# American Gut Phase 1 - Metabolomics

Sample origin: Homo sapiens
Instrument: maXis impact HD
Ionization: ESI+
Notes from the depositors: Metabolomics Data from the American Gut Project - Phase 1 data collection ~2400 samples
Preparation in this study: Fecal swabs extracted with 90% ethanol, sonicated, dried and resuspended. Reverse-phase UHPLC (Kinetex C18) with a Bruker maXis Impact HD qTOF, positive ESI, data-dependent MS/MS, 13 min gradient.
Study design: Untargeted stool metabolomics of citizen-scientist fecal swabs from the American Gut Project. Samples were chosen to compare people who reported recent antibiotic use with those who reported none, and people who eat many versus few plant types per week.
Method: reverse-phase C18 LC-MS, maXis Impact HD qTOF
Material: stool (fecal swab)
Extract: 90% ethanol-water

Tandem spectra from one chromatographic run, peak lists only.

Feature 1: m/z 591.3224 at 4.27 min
(199.1306 36);(211.1278 9);(240.1243 8);(287.1337 9);(299.1380 48);(303.1655 13);(333.1886 11);(334.1866 8);(344.1613 9);(346.1934 16);(406.2104 18);(407.2148 11);(465.2210 17);(466.2340 75);(467.2384 10);(589.2552 9);(589.2994 22);(591.3235 100)

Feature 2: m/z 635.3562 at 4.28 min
(109.1023 6);(166.0862 6);(177.1136 8);(181.1075 6);(190.1176 7);(199.1335 29);(233.0770 6);(243.1640 6);(276.1113 6);(331.1629 11);(404.7455 6);(483.2677 6);(483.7210 6);(494.2801 6);(602.3414 6);(632.4059 7);(633.4398 7);(635.3614 100)

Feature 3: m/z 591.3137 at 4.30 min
(143.0664 11);(199.1346 16);(223.0921 12);(299.1374 59);(303.1628 10);(315.1724 10);(333.1808 12);(334.1906 12);(344.1862 14);(406.2168 16);(407.2060 11);(464.2112 15);(465.1663 16);(466.2297 70);(467.2387 28);(589.3001 28);(589.4001 11);(591.3162 100)

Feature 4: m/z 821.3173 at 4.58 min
(95.0512 8);(115.0771 15);(163.1536 7);(214.1585 9);(215.0331 7);(240.1277 8);(343.0570 8);(415.7475 9);(430.1178 10);(510.1919 8);(658.5447 11);(719.8481 8);(742.5194 9);(763.0958 13);(771.8691 8);(818.3879 9);(819.4036 13);(821.3183 100)

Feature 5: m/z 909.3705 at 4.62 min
(175.1094 8);(199.1123 9);(215.0957 9);(237.0687 11);(350.1584 10);(372.1465 8);(416.0524 10);(419.2098 9);(445.7183 9);(519.2841 8);(553.0748 9);(622.0524 11);(763.6978 10);(784.9788 10);(851.0676 9);(852.2130 10);(864.1092 9);(909.3778 100)

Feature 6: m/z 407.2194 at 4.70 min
(86.0957 6);(101.0606 5);(201.1372 6);(204.0867 7);(209.1190 5);(252.0602 7);(257.1416 6);(259.0134 6);(269.1853 5);(270.8885 5);(289.1693 7);(290.2621 5);(341.2355 5);(350.9854 5);(369.1723 5);(373.1871 7);(391.3651 6);(407.2176 100)

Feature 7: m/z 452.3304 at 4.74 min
(87.0469 30);(143.0831 33);(148.0709 34);(175.1498 37);(201.1608 38);(241.2006 35);(247.0676 34);(296.8894 32);(308.1042 40);(313.9897 31);(314.2035 30);(335.1997 37);(350.2698 31);(360.8917 29);(406.3068 100);(407.3108 30);(409.2246 33);(437.2413 34)

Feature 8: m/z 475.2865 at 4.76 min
(162.1351 8);(207.0661 7);(222.1358 8);(227.0929 7);(228.9774 8);(236.1557 7);(246.1241 7);(251.1277 12);(325.2596 8);(334.1736 7);(350.1531 7);(399.2119 9);(414.1290 9);(415.2872 7);(424.2508 9);(454.1584 7);(472.3406 10);(475.2875 100)

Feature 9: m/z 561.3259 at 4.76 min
(81.0720 15);(102.0673 17);(117.0918 15);(175.1263 14);(261.1442 20);(344.1832 14);(349.2568 15);(350.2018 13);(359.2332 14);(415.1005 14);(463.1862 14);(541.4109 26);(545.3543 16);(558.3492 19);(559.2294 14);(559.3201 19);(559.4198 21);(561.3225 100)

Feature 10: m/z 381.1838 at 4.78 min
(102.0223 2);(118.9945 2);(244.1074 2);(261.1490 10);(263.1295 3);(274.2195 3);(321.1651 10);(322.1714 7);(337.2217 2);(341.1183 2);(344.2582 5);(361.2832 13);(362.2856 5);(363.2984 4);(365.3057 2);(379.1697 5);(379.2953 23);(381.1879 100)

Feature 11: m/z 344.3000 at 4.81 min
(81.0615 3);(120.9882 2);(182.1871 3);(183.1779 2);(184.9910 3);(215.0749 2);(215.0981 3);(240.2304 100);(241.2365 18);(242.2338 3);(271.1016 3);(281.0128 3);(321.9841 3);(332.1942 2);(344.2994 5)

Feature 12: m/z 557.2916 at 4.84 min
(79.0516 5);(89.0596 5);(112.0873 5);(117.0900 9);(153.0877 5);(159.1109 6);(169.0347 5);(175.1354 7);(259.1237 5);(293.1889 6);(313.7104 5);(342.1360 6);(511.6183 5);(518.2946 6);(545.6930 5);(554.2750 8);(555.2297 8);(557.2891 100)

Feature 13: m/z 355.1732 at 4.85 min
(123.1061 49);(131.0854 47);(161.1284 49);(171.1313 51);(183.0552 49);(228.0079 62);(243.1830 100);(247.1622 53);(251.1212 76);(310.1753 96);(311.1007 62);(320.2299 64);(321.2144 49);(329.1503 64);(333.1921 69);(337.2317 87);(338.2068 49);(340.1864 53)

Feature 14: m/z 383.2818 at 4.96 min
(171.1375 100);(172.1417 15);(365.2528 11);(366.2562 3)

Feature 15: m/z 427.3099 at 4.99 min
(171.1377 100);(172.1405 12);(409.2792 14);(410.2814 4);(427.3074 3)

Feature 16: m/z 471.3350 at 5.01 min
(89.0608 2);(133.0868 3);(171.1374 100);(172.1407 10);(453.3052 16);(454.3100 6);(471.3366 4)

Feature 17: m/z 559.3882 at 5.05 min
(89.0604 4);(133.0859 5);(171.1375 100);(172.1413 10);(177.1108 3);(303.2163 2);(541.3577 24);(542.3617 7);(559.3889 16)

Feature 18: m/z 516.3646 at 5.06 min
(89.0605 4);(133.0853 4);(171.1374 100);(172.1404 10);(497.3317 19);(498.3369 5);(514.3583 25)

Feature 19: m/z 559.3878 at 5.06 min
(89.0607 4);(133.0859 5);(171.1377 100);(172.1410 9);(177.1112 3);(541.3586 25);(542.3636 6);(559.3873 15)

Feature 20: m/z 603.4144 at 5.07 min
(89.0610 6);(133.0851 6);(171.1374 100);(172.1414 11);(177.1110 3);(585.3842 14);(586.3885 4);(603.4128 17)

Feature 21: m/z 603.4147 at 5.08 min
(89.0608 6);(133.0854 6);(171.1375 100);(172.1409 8);(177.1114 4);(585.3848 24);(586.3860 7);(603.4138 24)

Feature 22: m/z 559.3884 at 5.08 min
(89.0611 4);(133.0860 5);(171.1373 100);(172.1404 10);(177.1111 2);(541.3585 20);(542.3628 6);(559.3882 13)

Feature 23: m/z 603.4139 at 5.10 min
(89.0603 4);(133.0854 6);(171.1375 100);(172.1410 12);(177.1127 4);(585.3853 14);(586.3900 5);(603.4144 17)

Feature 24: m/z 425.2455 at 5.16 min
(89.0615 17);(102.0650 3);(107.0716 5);(124.0808 5);(127.1127 5);(133.0845 9);(171.1368 100);(172.1369 10);(177.1140 7);(232.1165 3);(251.1588 3);(380.2157 5);(416.8020 3);(422.7364 7);(423.1474 5);(423.1999 17);(423.2348 7);(425.2453 100)

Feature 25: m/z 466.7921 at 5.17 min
(117.0761 6);(121.0992 7);(135.1130 8);(171.1361 100);(172.1437 10);(177.1087 13);(188.1037 8);(207.1722 7);(223.1588 5);(300.2246 6);(303.1867 6);(327.2259 6);(347.1813 6);(391.1475 14);(407.1979 8);(409.1531 10);(409.1886 9);(465.2812 12)

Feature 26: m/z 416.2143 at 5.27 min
(107.0862 3);(119.0850 100);(120.0897 10);(135.0799 14);(136.0853 3);(147.0653 4);(281.1342 3)

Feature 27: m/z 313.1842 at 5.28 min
(81.0737 17);(91.0552 72);(93.0723 13);(109.1057 13);(111.0829 13);(121.0640 36);(123.0778 18);(159.0800 15);(173.0940 14);(179.1406 24);(239.1855 15);(255.1317 16);(259.2278 19);(289.1474 15);(293.2207 21);(295.0711 17);(299.2713 16);(313.1855 100)

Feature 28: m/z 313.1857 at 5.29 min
(85.0316 20);(85.1018 24);(91.0565 38);(97.1041 23);(111.0827 22);(117.0835 29);(147.0454 18);(161.0984 18);(171.0081 22);(181.1066 22);(199.0400 21);(219.2177 22);(227.1319 20);(255.1667 19);(282.1053 20);(296.1832 23);(311.0908 22);(313.1869 100)

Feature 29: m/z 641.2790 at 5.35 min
(117.0695 6);(157.0987 5);(199.1473 20);(200.1514 6);(240.1818 7);(259.1583 5);(321.2515 5);(324.2580 6);(367.2096 5);(401.1941 7);(461.2057 5);(519.2487 5);(521.2379 16);(579.2712 8);(581.2633 28);(582.2738 7);(639.3000 22);(641.2817 100)

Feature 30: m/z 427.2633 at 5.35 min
(131.0079 5);(155.0109 5);(163.1175 5);(247.1529 5);(249.1803 6);(254.2461 11);(259.1783 4);(285.2420 100);(286.2455 22);(323.2620 5);(365.2104 12);(366.2065 7);(405.1687 8);(408.2545 16);(409.2550 6);(425.2229 6);(425.3274 8);(427.2638 10)

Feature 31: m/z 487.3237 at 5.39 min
(95.0854 7);(97.0644 8);(133.1074 9);(145.1037 14);(147.0875 7);(147.1174 8);(172.8592 8);(175.1478 10);(201.1331 7);(233.1857 10);(235.1698 9);(353.2368 9);(408.1435 7);(417.1526 12);(421.1298 10);(454.2052 8);(485.3487 9);(487.3239 100)

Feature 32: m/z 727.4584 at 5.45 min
(133.0813 3);(323.2564 4);(343.2288 2);(357.2794 7);(358.2823 5);(411.3356 3);(415.2812 100);(416.2844 30);(417.2823 4);(433.2939 13);(434.3074 5);(435.2947 3);(456.3163 3);(551.2607 3);(554.3040 2);(693.4666 2);(724.3392 2);(725.3414 9)

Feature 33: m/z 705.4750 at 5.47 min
(147.1178 2);(161.1294 2);(163.1476 2);(175.1490 3);(195.1363 3);(201.1645 3);(215.1766 5);(221.1534 4);(247.1701 4);(249.1839 2);(321.2570 3);(339.2673 6);(340.2709 2);(357.2780 100);(358.2822 26);(359.2794 3);(375.2882 12);(376.2891 3)

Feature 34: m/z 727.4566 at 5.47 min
(225.1679 2);(323.2586 3);(357.2830 3);(410.1469 2);(410.3195 3);(411.3336 2);(415.2809 100);(416.2860 24);(417.2932 3);(433.2935 16);(434.2930 2);(607.2650 3);(665.3156 2);(667.2915 4);(703.2992 2);(725.3387 7);(725.4289 2);(727.4512 4)

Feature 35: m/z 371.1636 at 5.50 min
(79.0565 7);(125.0949 7);(151.1116 7);(162.1306 7);(185.1259 9);(209.1167 7);(248.0563 10);(268.2666 10);(285.2242 11);(295.0188 6);(305.2442 6);(320.2334 7);(338.2618 9);(346.2171 12);(350.1790 6);(351.2512 8);(355.2478 19);(371.1631 100)

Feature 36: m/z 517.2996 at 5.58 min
(81.0705 12);(84.0899 7);(135.1189 9);(157.1005 9);(163.1108 9);(216.7963 10);(227.1475 7);(246.9635 8);(264.2703 11);(293.1047 8);(339.2332 10);(352.2169 8);(405.1600 12);(427.2092 8);(457.2824 12);(515.2891 14);(515.3328 10);(517.3010 100)

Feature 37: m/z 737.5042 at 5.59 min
(91.0582 7);(97.0638 5);(103.0535 6);(119.0797 5);(151.1100 7);(191.0961 6);(197.0558 6);(200.1050 5);(297.1870 7);(297.2586 6);(423.1653 6);(580.0847 6);(581.9343 6);(639.3951 6);(644.3515 5);(679.2809 7);(734.4203 6);(737.5071 100)

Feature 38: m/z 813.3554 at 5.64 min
(148.1261 6);(184.1221 10);(186.1512 7);(251.1809 9);(311.1980 18);(391.2260 8);(511.2621 7);(629.8584 6);(634.2861 6);(648.3459 7);(691.3405 9);(693.3089 22);(753.3334 23);(754.3251 10);(809.4731 9);(810.4617 6);(811.3718 43);(813.3522 100)

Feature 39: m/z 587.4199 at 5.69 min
(89.0607 5);(133.0861 6);(177.1109 3);(199.1689 100);(200.1725 12);(569.3891 20);(570.3928 6);(587.4202 21)

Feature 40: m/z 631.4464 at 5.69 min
(89.0605 6);(133.0850 8);(177.1121 3);(199.1688 100);(200.1719 13);(201.1753 2);(613.4158 16);(614.4170 4);(631.4459 19)

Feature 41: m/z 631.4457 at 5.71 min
(89.0603 5);(133.0857 6);(199.1687 100);(200.1723 13);(613.4169 15);(614.4168 4);(631.4453 18)

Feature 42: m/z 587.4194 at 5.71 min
(89.0602 4);(133.0855 6);(177.1096 3);(199.1689 100);(200.1723 13);(201.1729 2);(569.3896 17);(570.3961 7);(587.4207 12)

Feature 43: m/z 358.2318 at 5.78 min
(81.0700 18);(95.0829 14);(107.0844 21);(110.1045 6);(121.0683 14);(121.1023 31);(122.1040 13);(135.1178 33);(149.1287 6);(163.1440 10);(177.1621 100);(178.1637 20);(195.1782 6);(207.1051 8);(237.1818 29);(238.1901 10);(297.2061 12);(298.2030 7)

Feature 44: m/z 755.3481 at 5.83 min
(185.1300 10);(313.2135 11);(373.2448 8);(395.2234 9);(453.2583 11);(513.2827 8);(515.2541 8);(573.3019 9);(633.3387 8);(634.3315 11);(635.2975 16);(693.3405 21);(694.3456 8);(695.3255 50);(751.4027 9);(752.4175 7);(753.3697 75);(755.3463 100)

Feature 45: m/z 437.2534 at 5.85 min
(107.0828 49);(135.0890 25);(175.1418 21);(177.1625 100);(178.1687 19);(209.0942 23);(238.1866 34);(239.0350 20);(298.2047 25);(317.2056 68);(319.1938 32);(359.0280 21);(377.2286 56);(378.2312 40);(379.2018 27);(380.8112 20);(385.3235 26);(411.1372 21)

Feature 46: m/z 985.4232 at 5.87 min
(117.0666 11);(193.1017 7);(194.1001 9);(213.1634 7);(303.2061 8);(363.2325 9);(374.2469 8);(436.2695 8);(454.2892 12);(498.2500 11);(565.2755 10);(762.9183 9);(865.3640 10);(923.4487 10);(925.3969 21);(981.4937 9);(983.4561 39);(985.4250 100)

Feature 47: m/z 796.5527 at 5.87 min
(225.1097 3);(283.2814 3);(285.0468 6);(313.2743 9);(415.2244 4);(433.2293 5);(454.2908 32);(455.2994 7);(456.2813 3);(476.2938 3);(673.3572 3);(707.4418 4);(737.3809 3);(776.4555 3);(792.6042 3);(793.4635 4);(794.5250 3);(796.5486 100)

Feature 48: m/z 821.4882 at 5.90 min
(81.0694 3);(145.0969 3);(155.0824 4);(171.1376 3);(172.1365 6);(215.1432 4);(279.2197 5);(281.2484 5);(476.2736 8);(477.2824 4);(498.2570 4);(519.2847 4);(638.3924 3);(817.5419 5);(818.5364 4);(819.5057 7);(819.5515 6);(821.4874 100)

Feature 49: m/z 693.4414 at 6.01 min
(133.0862 7);(147.0803 5);(213.1631 5);(457.2587 6);(515.2827 6);(517.3207 6);(575.3181 6);(577.2812 10);(578.2987 5);(615.3501 6);(635.3331 5);(636.3608 5);(637.3174 7);(637.3546 5);(689.4589 8);(690.4502 23);(691.4570 20);(693.4412 100)

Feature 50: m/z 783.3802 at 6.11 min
(119.0854 12);(171.1339 14);(421.2702 11);(543.3221 8);(601.3181 9);(603.3036 11);(661.3517 11);(663.3431 13);(721.3755 28);(723.3689 23);(724.3531 12);(779.3827 18);(780.3713 9);(780.4229 11);(781.4030 92);(781.4743 9);(781.5214 9);(783.3760 100)

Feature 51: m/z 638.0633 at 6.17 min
(85.1037 33);(87.0458 19);(89.0603 63);(133.0869 100);(155.1000 17);(177.1110 31);(221.1412 25);(232.1338 22);(247.2037 20);(287.1459 17);(407.2076 21);(451.2301 23);(632.0452 41);(635.0635 19);(635.3445 32);(635.3936 45);(636.0706 30);(638.0595 60)

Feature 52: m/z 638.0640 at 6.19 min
(89.0608 71);(121.0645 18);(124.0810 21);(133.0845 92);(165.0890 19);(166.0895 17);(177.1116 52);(221.1381 18);(227.2029 20);(232.1304 16);(247.2039 16);(407.2033 18);(451.2314 17);(632.0477 16);(632.3865 26);(636.0719 35);(636.4139 37);(638.0547 100)

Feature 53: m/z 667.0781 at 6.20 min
(89.0600 81);(102.0659 16);(124.0831 22);(131.0695 15);(133.0850 97);(144.0753 17);(177.1147 22);(190.1225 19);(232.1287 20);(247.2047 33);(254.1402 18);(291.2303 21);(407.2011 25);(451.2267 17);(659.7484 22);(661.4011 27);(665.4222 33);(667.0757 100)

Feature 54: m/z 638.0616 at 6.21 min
(85.1008 16);(89.0610 62);(102.0691 16);(133.0855 100);(155.0970 16);(165.0914 17);(166.0907 19);(177.1112 57);(221.1383 24);(227.2037 18);(247.2027 20);(291.2291 24);(407.2019 24);(451.2284 20);(636.0759 25);(636.3710 16);(636.4124 24);(638.0661 50)

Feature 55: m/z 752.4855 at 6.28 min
(227.2001 2);(228.2033 1);(551.3040 3);(749.4494 1);(749.9502 1);(752.4854 100)

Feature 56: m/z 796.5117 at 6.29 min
(227.2009 2);(228.2027 2);(595.3291 2);(792.5543 2);(796.5120 100)

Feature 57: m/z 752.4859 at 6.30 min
(227.2001 2);(228.2045 2);(551.3021 3);(752.4844 100)

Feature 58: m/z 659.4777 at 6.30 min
(89.0606 6);(133.0858 6);(177.1111 3);(227.2001 100);(228.2032 15);(463.2520 2);(641.4481 12);(642.4498 4);(659.4771 19)

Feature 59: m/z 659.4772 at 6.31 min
(89.0607 5);(133.0859 6);(177.1126 2);(227.1999 100);(228.2031 16);(463.2518 2);(641.4477 11);(642.4499 3);(659.4783 16)

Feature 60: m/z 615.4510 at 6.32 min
(89.0603 5);(133.0853 5);(177.1116 2);(227.1999 100);(228.2031 16);(597.4208 12);(598.4251 4);(615.4512 13)
